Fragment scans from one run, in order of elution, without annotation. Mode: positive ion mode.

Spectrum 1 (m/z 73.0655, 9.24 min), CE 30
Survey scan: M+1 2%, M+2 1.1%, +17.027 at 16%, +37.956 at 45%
{"mz": [73.066, 66.979, 55.055, 52.479, 62.192, 65.020, 67.768, 69.840], "h": [100, 6, 6, 6, 6, 6, 5, 5]}

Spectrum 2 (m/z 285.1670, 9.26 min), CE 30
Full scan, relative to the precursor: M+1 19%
{"mz": [173.043, 165.050, 148.925, 76.972], "h": [100, 74, 37, 34]}

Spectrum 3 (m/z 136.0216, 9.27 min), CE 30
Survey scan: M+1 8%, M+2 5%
{"mz": [136.022, 109.011], "h": [100, 2]}

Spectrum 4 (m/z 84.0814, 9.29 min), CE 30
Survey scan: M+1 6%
{"mz": [84.082, 53.003, 63.384, 63.387, 80.383], "h": [100, 65, 45, 44, 40]}

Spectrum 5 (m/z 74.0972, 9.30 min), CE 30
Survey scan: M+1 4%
{"mz": [74.097, 61.967], "h": [100, 1]}

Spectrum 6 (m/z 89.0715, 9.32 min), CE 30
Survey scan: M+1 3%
{"mz": [72.045, 89.072], "h": [100, 6]}

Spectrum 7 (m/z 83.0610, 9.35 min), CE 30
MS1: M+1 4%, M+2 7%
{"mz": [83.061, 55.055, 51.995], "h": [100, 98, 32]}

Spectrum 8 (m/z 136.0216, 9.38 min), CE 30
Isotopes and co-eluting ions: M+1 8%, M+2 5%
{"mz": [136.022, 109.011], "h": [100, 2]}

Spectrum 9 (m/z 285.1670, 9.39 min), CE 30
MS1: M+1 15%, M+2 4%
{"mz": [165.036, 285.168, 92.616, 155.032, 127.339, 117.652, 92.621, 78.535, 113.173, 100.782, 76.751, 65.873, 86.695, 54.665], "h": [100, 81, 64, 62, 60, 58, 57, 55, 54, 53, 51, 50, 50, 49]}

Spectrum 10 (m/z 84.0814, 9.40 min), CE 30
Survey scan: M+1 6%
{"mz": [78.213, 63.787, 65.313], "h": [100, 87, 81]}

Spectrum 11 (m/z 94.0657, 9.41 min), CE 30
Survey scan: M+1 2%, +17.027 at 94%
{"mz": [94.066, 71.030, 53.039, 62.025, 52.004], "h": [100, 15, 4, 2, 1]}

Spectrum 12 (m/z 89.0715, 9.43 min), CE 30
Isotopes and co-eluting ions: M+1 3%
{"mz": [72.045, 89.072], "h": [100, 7]}

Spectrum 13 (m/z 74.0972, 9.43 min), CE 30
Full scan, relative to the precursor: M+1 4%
{"mz": [74.097, 74.061, 73.066], "h": [100, 53, 1]}

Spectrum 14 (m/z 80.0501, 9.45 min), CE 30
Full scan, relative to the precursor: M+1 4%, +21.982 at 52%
{"mz": [80.050, 63.999, 61.011, 53.039, 65.994], "h": [100, 7, 3, 2, 1]}

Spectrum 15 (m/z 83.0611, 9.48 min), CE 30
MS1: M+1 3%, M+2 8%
{"mz": [55.055, 83.061, 56.909], "h": [100, 85, 35]}

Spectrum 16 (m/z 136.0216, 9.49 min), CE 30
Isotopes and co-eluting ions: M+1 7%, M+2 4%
{"mz": [136.022, 109.011], "h": [100, 1]}

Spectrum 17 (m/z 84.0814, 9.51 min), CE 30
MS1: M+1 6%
{"mz": [84.081, 53.003, 53.029, 60.899, 55.051], "h": [100, 51, 38, 38, 35]}

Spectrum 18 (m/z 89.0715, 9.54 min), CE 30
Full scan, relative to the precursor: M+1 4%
{"mz": [72.045, 89.072], "h": [100, 8]}

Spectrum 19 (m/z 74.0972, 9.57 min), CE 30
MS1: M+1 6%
{"mz": [74.097, 74.061], "h": [100, 47]}

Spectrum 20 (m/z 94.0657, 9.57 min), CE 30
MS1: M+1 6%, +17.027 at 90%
{"mz": [94.066, 71.030, 53.039, 67.969], "h": [100, 10, 4, 1]}

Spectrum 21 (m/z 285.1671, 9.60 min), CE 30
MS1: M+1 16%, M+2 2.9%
{"mz": [165.040, 173.043, 82.037, 87.980], "h": [100, 77, 64, 52]}

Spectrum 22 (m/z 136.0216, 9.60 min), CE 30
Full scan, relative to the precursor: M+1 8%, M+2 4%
{"mz": [136.022, 109.011], "h": [100, 2]}

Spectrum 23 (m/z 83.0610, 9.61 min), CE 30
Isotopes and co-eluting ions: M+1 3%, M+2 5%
{"mz": [83.061, 55.055, 60.729], "h": [100, 71, 15]}

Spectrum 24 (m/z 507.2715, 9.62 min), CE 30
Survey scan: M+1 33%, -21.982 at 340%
{"mz": [507.270, 165.034, 92.118, 283.983, 85.034, 91.086, 82.881, 89.092, 95.087, 54.071], "h": [100, 22, 18, 17, 14, 14, 13, 12, 12, 12]}

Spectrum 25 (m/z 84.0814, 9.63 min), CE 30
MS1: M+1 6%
{"mz": [84.081, 54.223], "h": [100, 55]}

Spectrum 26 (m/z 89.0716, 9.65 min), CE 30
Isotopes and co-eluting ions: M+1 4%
{"mz": [72.045, 89.072], "h": [100, 7]}

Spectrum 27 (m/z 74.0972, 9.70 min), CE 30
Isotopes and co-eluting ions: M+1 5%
{"mz": [74.097, 74.061, 73.065], "h": [100, 47, 1]}

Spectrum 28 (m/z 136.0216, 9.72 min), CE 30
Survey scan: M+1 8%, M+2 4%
{"mz": [136.022, 109.011], "h": [100, 2]}

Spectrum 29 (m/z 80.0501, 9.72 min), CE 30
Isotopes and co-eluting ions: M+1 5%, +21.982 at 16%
{"mz": [80.050, 63.999, 61.011, 53.039, 62.015], "h": [100, 7, 2, 2, 1]}

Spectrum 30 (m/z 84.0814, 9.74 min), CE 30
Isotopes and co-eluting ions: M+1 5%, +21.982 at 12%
{"mz": [84.081, 63.628, 63.821, 72.368, 53.003, 51.255, 54.717, 56.772], "h": [100, 41, 39, 36, 34, 34, 34, 33]}

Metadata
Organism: Homo sapiens
Mass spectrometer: Thermo Q Exactive Orbitrap
Treatment: normoxia (control)
Method: positive mode, reversed phase
Time: 24 h
Strain: 5637 bladder cancer cell line
Material: cultured cells
Sample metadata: sample source: 5637 cells
Data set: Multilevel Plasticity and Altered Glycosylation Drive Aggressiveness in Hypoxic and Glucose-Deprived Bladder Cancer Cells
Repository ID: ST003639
